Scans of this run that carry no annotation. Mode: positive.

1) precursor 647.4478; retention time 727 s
460.304/66 467.310/72 496.332/49 496.834/47
547.363/46 554.376/45 644.929/76 645.187/95
645.439/100 645.680/60

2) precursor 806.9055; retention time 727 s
117.097/100 175.138/78 417.269/56 467.311/59
475.315/63 496.328/54 525.354/55 533.353/67
563.381/59 795.543/55

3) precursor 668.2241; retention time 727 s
226.956/96 409.269/65 438.291/79 467.308/100
496.331/57 554.373/61 621.407/61 648.686/76
665.958/73 666.213/89

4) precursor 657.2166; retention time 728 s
117.097/77 175.139/51 467.309/85 496.335/76
504.334/49 505.331/56 525.350/100 554.378/62
583.390/55 653.409/48

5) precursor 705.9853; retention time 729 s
226.956/44 584.384/35 702.731/42 702.983/65
703.225/35 703.473/99 703.720/100 703.969/82
704.221/60 704.471/47

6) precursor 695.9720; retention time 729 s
409.270/13 438.293/12 681.451/16 681.710/15
692.464/40 692.715/61 692.966/56 693.213/30
693.465/25 695.972/100

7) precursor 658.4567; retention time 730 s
117.096/95 409.269/83 438.291/73 460.300/84
467.316/82 489.319/64 496.329/100 525.352/82
554.377/67 656.441/87

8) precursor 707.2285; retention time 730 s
117.097/10 175.138/7 467.313/9 490.311/7
504.329/6 703.727/12 703.969/11 704.466/8
705.472/10 707.228/100

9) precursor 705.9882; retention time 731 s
175.139/44 226.955/49 447.294/46 702.734/42
702.973/54 703.478/46 703.719/100 703.975/87
704.222/54 704.474/62

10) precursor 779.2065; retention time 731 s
117.098/7 175.138/7 402.261/5 438.292/7
460.303/5 467.314/8 489.323/5 496.338/5
737.507/5 779.205/100

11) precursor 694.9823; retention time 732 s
117.097/31 175.138/23 691.473/24 691.727/25
692.229/24 692.464/83 692.714/91 692.967/100
693.213/33 693.464/32

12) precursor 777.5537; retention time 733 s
117.097/100 175.137/66 409.267/58 431.282/60
460.303/56 467.309/55 489.325/57 518.342/72
547.365/54 679.464/50

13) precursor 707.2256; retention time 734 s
115.082/7 133.090/6 175.135/7 460.299/7
489.324/6 490.318/7 525.355/7 670.961/7
703.720/7 707.225/100

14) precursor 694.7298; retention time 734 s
99.087/38 117.098/71 691.472/53 691.723/88
691.970/55 692.226/54 692.470/83 692.715/100
692.968/89 693.216/43

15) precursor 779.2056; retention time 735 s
117.097/6 175.137/6 402.261/6 431.281/7
438.290/7 460.304/7 467.311/7 496.335/6
518.345/6 779.204/100

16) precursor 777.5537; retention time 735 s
117.098/86 157.128/73 175.139/79 431.283/94
438.289/69 460.304/73 467.311/100 518.344/71
525.350/68 774.862/65

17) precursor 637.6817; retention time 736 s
158.969/6 226.955/15 409.274/6 467.306/6
496.334/9 525.351/6 554.376/10 621.426/6
634.427/12 637.682/100

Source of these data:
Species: Mus musculus
Mass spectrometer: impact
Extract: 50% methanol
Time: day 7 post-infection
Treatment: uninfected control
Material: feces
Method: LC-MS C18 positive ESI, maXis Impact
Infection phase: post
Latitude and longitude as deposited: 32.84 N, 117.26 W
Health: healthy
